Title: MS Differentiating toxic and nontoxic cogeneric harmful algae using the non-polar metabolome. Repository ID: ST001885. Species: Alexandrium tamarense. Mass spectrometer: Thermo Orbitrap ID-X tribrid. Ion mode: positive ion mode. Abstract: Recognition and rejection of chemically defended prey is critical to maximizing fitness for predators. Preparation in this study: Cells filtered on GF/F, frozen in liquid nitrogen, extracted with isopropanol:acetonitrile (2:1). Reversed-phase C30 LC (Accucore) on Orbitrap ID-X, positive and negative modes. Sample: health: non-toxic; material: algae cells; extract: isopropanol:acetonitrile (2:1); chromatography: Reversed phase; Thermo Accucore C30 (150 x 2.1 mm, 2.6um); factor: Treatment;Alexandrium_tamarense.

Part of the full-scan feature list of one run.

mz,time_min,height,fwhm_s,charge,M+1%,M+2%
1128.316,7.10,8.0e6,3,1,91,82
1506.122,7.10,4.5e6,3,1,100,48
888.707,7.11,2.2e7,3,1,63,19
938.723,7.12,9.0e7,4,1,69,24
1012.739,7.12,7.0e6,4,1,76,-
943.678,7.12,6.9e6,3,1,62,21
1008.801,7.12,6.3e6,3,1,70,29
1022.817,7.12,4.1e6,4,1,77,33
966.754,7.12,3.4e6,3,1,68,35
988.739,7.14,4.2e7,4,1,75,26
836.676,7.14,2.2e7,4,1,60,20
970.786,7.16,3.6e6,3,1,59,-
860.677,7.17,1.3e8,3,1,61,16
886.692,7.17,6.1e7,3,1,60,-
930.755,7.17,1.1e7,3,1,64,16
944.770,7.17,7.8e6,3,1,63,17
956.770,7.17,4.8e6,4,1,71,-
865.632,7.18,8.6e6,4,1,67,17
891.647,7.18,4.1e6,4,1,63,-
964.739,7.22,2.1e7,4,1,71,23
1014.754,7.22,4.5e7,4,1,72,26
1202.335,7.22,7.6e6,4,1,104,99
843.648,7.23,4.5e6,4,1,63,18
838.692,7.24,5.6e7,4,1,57,16
699.596,7.24,1.8e7,4,1,47,11
786.701,7.24,1.1e7,4,1,54,14
800.716,7.24,7.1e6,4,1,53,12
908.770,7.24,5.2e6,4,1,62,20
862.692,7.26,8.3e7,3,1,60,17
888.708,7.26,7.8e7,4,1,63,16
932.770,7.26,6.4e6,4,1,68,19
893.663,7.26,5.5e6,3,1,59,21
867.647,7.26,5.5e6,4,1,59,21
958.786,7.26,5.4e6,4,1,67,22
946.786,7.26,3.9e6,4,1,72,23
972.802,7.26,3.8e6,4,1,57,20
1534.153,7.27,1.2e7,4,1,99,57
786.661,7.29,8.3e6,3,1,57,15
940.739,7.30,4.6e7,4,1,69,24
891.727,7.30,6.6e6,4,1,33,7
1060.833,7.30,6.2e6,3,1,74,32
1010.817,7.30,3.5e6,4,1,71,24
990.755,7.31,1.1e8,3,1,71,25
995.710,7.31,6.8e6,4,1,69,25
1074.848,7.31,4.5e6,3,1,74,31
1040.770,7.32,3.3e7,4,1,74,28
1276.353,7.33,7.5e6,3,1,116,110
914.723,7.35,2.9e7,3,1,67,19
864.708,7.35,2.9e7,9,1,59,17
793.632,7.38,3.5e6,3,1,59,15
788.677,7.39,2.6e7,3,1,55,14
845.663,7.41,4.5e6,3,1,67,22
840.708,7.42,6.9e7,4,1,56,17
890.723,7.43,2.5e8,4,1,63,21
960.801,7.43,2.5e7,4,1,68,22
974.817,7.43,1.5e7,4,1,69,27
895.678,7.43,1.0e7,5,1,60,22
910.786,7.43,8.9e6,5,1,67,18
918.755,7.43,6.4e6,4,1,75,24
924.802,7.43,5.2e6,4,1,67,23
940.739,7.45,1.6e8,4,1,66,22
914.723,7.45,5.2e7,4,1,64,15
1010.817,7.45,1.1e7,4,1,72,27
1350.372,7.45,1.1e7,3,1,115,-
1024.833,7.45,6.4e6,4,1,66,28
945.694,7.45,5.1e6,5,1,91,26
984.802,7.45,4.1e6,4,1,67,18
966.755,7.46,1.6e7,4,1,68,17
1567.038,7.46,1.4e7,5,1,95,51
888.708,7.46,1.3e7,3,1,69,-
942.754,7.49,3.1e7,7,1,71,25
1404.984,7.49,2.5e7,4,1,95,43
992.770,7.50,3.9e7,4,1,75,28
871.679,7.53,6.9e6,3,1,65,18
866.723,7.54,8.5e7,4,1,61,19
936.802,7.54,8.3e6,3,1,59,22
950.817,7.54,5.3e6,3,1,68,25
921.694,7.55,6.4e6,4,1,62,17
986.817,7.55,5.8e6,4,1,67,26
1000.833,7.55,4.5e6,4,1,60,27
916.739,7.56,1.0e8,4,1,66,21
1424.392,7.56,6.6e6,4,1,119,-
795.647,7.57,9.3e6,4,1,53,15
790.692,7.58,1.5e8,4,1,53,14
860.770,7.58,2.0e7,3,1,58,17
874.786,7.58,1.1e7,3,1,63,21
818.724,7.58,4.8e6,4,1,73,20
884.770,7.58,3.6e6,4,1,60,24
840.708,7.59,9.6e7,4,1,59,16
814.692,7.59,3.5e7,4,1,56,11
910.786,7.59,9.5e6,4,1,59,19
845.663,7.59,6.9e6,4,1,51,12
924.802,7.59,5.4e6,4,1,72,23
842.723,7.63,4.9e7,7,1,59,19
832.697,7.63,6.9e6,4,1,63,18
912.802,7.63,6.3e6,6,1,52,19
926.817,7.63,3.5e6,6,1,57,23
847.679,7.63,3.5e6,7,1,68,17
892.739,7.64,1.0e8,4,1,63,21
962.817,7.65,8.3e6,4,1,61,23
897.694,7.65,6.9e6,5,1,60,20
976.833,7.65,5.2e6,4,1,66,26
920.770,7.65,3.6e6,4,1,75,-
942.754,7.66,4.4e7,4,1,70,24
1070.817,7.67,4.0e6,4,1,83,31
947.710,7.67,3.4e6,4,1,68,22
1499.411,7.68,5.6e6,4,1,113,90
821.663,7.69,6.3e6,3,1,56,17
1498.410,7.69,3.7e6,4,-,-,-
816.708,7.70,7.9e7,4,1,57,16
886.786,7.70,9.5e6,4,1,57,18
900.802,7.70,5.6e6,4,1,62,20
1572.124,7.70,4.5e6,4,1,117,66
868.739,7.73,8.0e7,5,1,60,18
938.817,7.73,1.1e7,4,1,59,24
918.755,7.74,3.5e8,4,1,67,22
988.833,7.74,3.4e7,4,1,67,27
944.770,7.74,2.5e7,5,1,69,19
1002.848,7.74,1.9e7,4,1,69,26
923.710,7.74,9.7e6,6,1,59,21
952.833,7.74,6.5e6,4,1,77,19
1819.475,7.74,3.7e6,4,1,144,86
968.770,7.76,3.2e8,4,1,72,26
994.786,7.76,4.4e7,4,1,68,22
1038.848,7.76,2.4e7,4,1,67,29
1052.864,7.76,1.4e7,4,1,71,23
740.677,7.76,1.4e7,4,1,57,11
810.755,7.76,5.3e6,4,1,47,16
1869.491,7.76,4.4e6,4,1,122,89
766.692,7.77,4.7e6,5,1,54,21
973.725,7.78,9.9e6,5,1,63,26
1498.108,7.78,6.1e6,4,1,88,42
1472.093,7.78,3.4e6,4,1,97,37
916.739,7.79,4.2e6,4,1,58,-
792.708,7.80,5.0e7,4,1,55,16
862.786,7.80,6.6e6,4,1,60,20
876.802,7.80,5.0e6,4,1,50,18
842.723,7.81,1.4e7,4,1,58,15
797.663,7.82,5.2e6,4,1,51,14
1020.802,7.83,8.8e6,3,1,68,27
970.786,7.87,1.7e7,4,1,68,24
880.718,7.87,5.0e6,4,1,73,28
823.679,7.89,1.2e7,6,1,61,15
844.739,7.90,5.6e7,4,1,61,12
928.833,7.90,3.5e6,4,1,70,24
818.723,7.90,3.7e8,4,1,56,15
888.802,7.90,4.3e7,4,1,65,18
902.817,7.90,2.3e7,4,1,63,20
1619.413,7.90,9.2e6,3,1,102,66
914.817,7.90,6.6e6,4,1,66,19
897.764,7.90,4.7e6,5,-,-,-
894.754,7.91,1.3e8,5,1,61,18
964.833,7.91,9.1e6,5,1,67,28
978.848,7.91,5.3e6,4,1,65,25
1695.443,7.91,4.8e6,3,1,122,85
1669.428,7.92,9.6e6,3,1,127,72
1719.444,7.92,4.2e6,3,1,125,82
868.739,7.93,3.0e8,5,1,63,17
938.817,7.93,2.7e7,5,1,64,20
842.723,7.93,2.0e7,4,1,57,-
952.833,7.93,1.7e7,4,1,57,20
873.694,7.94,7.5e6,6,1,67,21
1647.448,7.94,5.1e6,4,1,110,-
870.754,7.97,7.1e7,8,1,60,20
940.833,7.97,6.6e6,7,1,66,26
954.848,7.97,4.0e6,8,1,86,23
920.770,7.98,1.7e8,4,1,65,23
946.786,7.98,1.4e7,4,1,62,21
990.848,7.98,1.1e7,4,1,65,24
1004.864,7.98,7.6e6,4,1,81,27
925.725,8.00,1.2e7,4,1,62,19
896.769,8.04,5.1e6,3,1,66,-
875.710,8.04,4.4e6,7,1,58,-
844.739,8.05,7.0e7,4,1,61,18
914.817,8.05,7.1e6,4,1,76,21
849.694,8.05,6.5e6,4,1,64,23
928.833,8.05,5.5e6,4,1,62,19
1200.895,8.06,1.5e7,4,1,93,42
1150.880,8.06,4.9e6,4,1,84,36
894.755,8.07,1.4e7,4,1,58,-
956.807,8.08,3.6e6,4,1,74,22
794.723,8.10,8.9e7,4,1,52,16
864.802,8.10,1.0e7,4,1,62,18
799.679,8.10,7.8e6,3,1,56,12
878.817,8.10,6.5e6,4,1,68,18
838.786,8.10,6.3e6,4,1,67,17
852.802,8.10,5.0e6,4,1,52,16
773.663,8.10,4.5e6,4,1,46,12
768.708,8.11,5.2e7,4,1,51,-
890.817,8.15,6.7e6,6,1,59,20
1390.182,8.15,6.6e6,4,-,-,-
700.628,8.16,5.1e8,4,1,48,11
820.739,8.16,1.1e8,4,1,59,15
770.706,8.16,7.5e7,6,1,50,13
683.601,8.16,4.2e7,4,1,44,9
784.721,8.16,3.6e7,6,1,52,14
728.659,8.16,1.5e7,6,1,50,12
998.817,8.16,8.9e6,5,1,72,30
756.690,8.16,4.9e6,6,1,52,11
904.833,8.16,4.7e6,6,1,60,17
